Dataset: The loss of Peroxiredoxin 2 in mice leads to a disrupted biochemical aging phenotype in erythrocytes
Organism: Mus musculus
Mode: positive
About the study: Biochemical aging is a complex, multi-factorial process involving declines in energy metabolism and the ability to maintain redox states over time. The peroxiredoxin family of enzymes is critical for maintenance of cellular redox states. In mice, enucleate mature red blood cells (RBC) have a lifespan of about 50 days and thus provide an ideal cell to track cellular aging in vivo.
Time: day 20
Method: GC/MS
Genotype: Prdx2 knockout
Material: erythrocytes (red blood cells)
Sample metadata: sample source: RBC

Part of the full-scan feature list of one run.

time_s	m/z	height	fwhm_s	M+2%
759	70.8	6.5e4	2	-
759	71.1	8.4e4	3	-
759	129.1	8.1e4	2	-
759	282.3	7.7e4	2	-
760	146.6	6.1e4	1	-
761	221.2	6.5e4	2	-
761	71.2	5.9e4	2	-
762	206.5	1.3e5	1	-
762	133.2	7.6e4	2	-
762	205.7	7.1e4	4	-
762	290.2	1.5e5	1	-
762	191.1	1.2e5	2	-
762	72.2	1.1e5	3	-
762	318.2	1.2e5	1	-
762	315.1	9.1e4	1	-
763	132.0	6.1e4	1	-
763	97.0	6.1e4	2	-
764	91.1	6.0e4	4	-
764	74.1	1.2e5	2	-
764	283.2	7.9e4	1	-
764	267.1	6.1e4	2	-
764	96.2	8.1e4	3	-
764	193.2	7.4e4	1	-
765	209.1	1.1e5	2	-
765	206.5	2.4e5	2	-
765	77.0	8.0e4	4	-
765	148.1	6.8e4	3	-
765	146.1	6.1e4	2	-
766	95.2	7.1e4	2	-
766	72.7	2.0e5	2	-
767	96.1	9.3e4	1	-
767	342.1	6.3e4	1	-
768	205.1	7.1e4	3	-
769	131.1	7.1e4	2	-
769	283.1	6.2e4	1	-
769	206.1	6.7e4	3	-
771	146.2	7.2e4	3	-
772	299.2	1.0e5	3	-
772	148.1	8.0e4	3	-
773	146.8	2.7e5	2	-
773	281.2	1.7e5	4	-
773	355.2	1.5e5	1	-
773	74.1	1.1e5	2	-
773	282.3	9.3e4	2	-
773	341.1	9.1e4	2	-
773	149.1	8.8e4	1	-
773	222.2	7.4e4	1	-
773	356.1	7.0e4	1	-
773	295.1	6.2e4	1	-
773	221.2	2.2e5	1	-
773	282.1	8.2e4	5	-
773	193.0	7.3e4	1	-
773	503.1	6.6e4	1	-
773	95.1	6.4e4	9	-
774	133.0	9.0e4	7	-
774	205.9	6.2e4	1	-
774	129.1	7.7e4	2	-
775	132.8	8.1e4	1	-
776	206.5	1.4e5	2	-
777	299.2	8.0e4	3	-
777	267.0	6.9e4	3	-
777	149.2	6.3e4	3	-
777	92.7	7.2e4	1	-
778	204.3	6.5e4	2	-
778	148.1	5.8e4	1	-
778	206.0	1.0e5	2	-
778	146.7	9.0e4	4	-
779	283.2	6.0e4	1	-
779	209.1	1.4e5	2	-
780	55.1	6.8e4	2	-
780	148.3	7.7e4	1	-
780	59.1	6.5e4	2	-
780	79.2	5.8e4	1	-
781	341.1	1.0e5	3	-
781	193.2	8.1e4	4	-
781	221.2	6.7e4	2	-
781	190.7	9.4e4	1	-
781	282.1	5.8e4	4	-
782	325.0	6.4e4	2	-
783	58.9	6.7e4	4	-
783	94.9	6.9e4	1	-
784	105.1	2.7e5	1	-
784	69.1	2.1e5	1	-
784	78.0	1.8e5	1	-
784	117.1	1.3e5	2	-
784	119.1	1.3e5	1	-
784	84.8	6.5e4	2	-
784	106.1	6.3e4	1	-
784	64.9	6.1e4	1	-
784	104.0	2.5e5	1	-
784	71.1	2.0e5	1	-
784	89.7	1.7e5	1	-
784	56.1	1.4e5	1	-
784	134.1	1.4e5	1	-
784	85.2	1.3e5	1	-
784	70.2	1.2e5	2	-
784	79.1	1.1e5	1	-
784	96.0	1.0e5	3	-
784	132.1	8.2e4	2	-
784	77.1	8.1e4	3	-
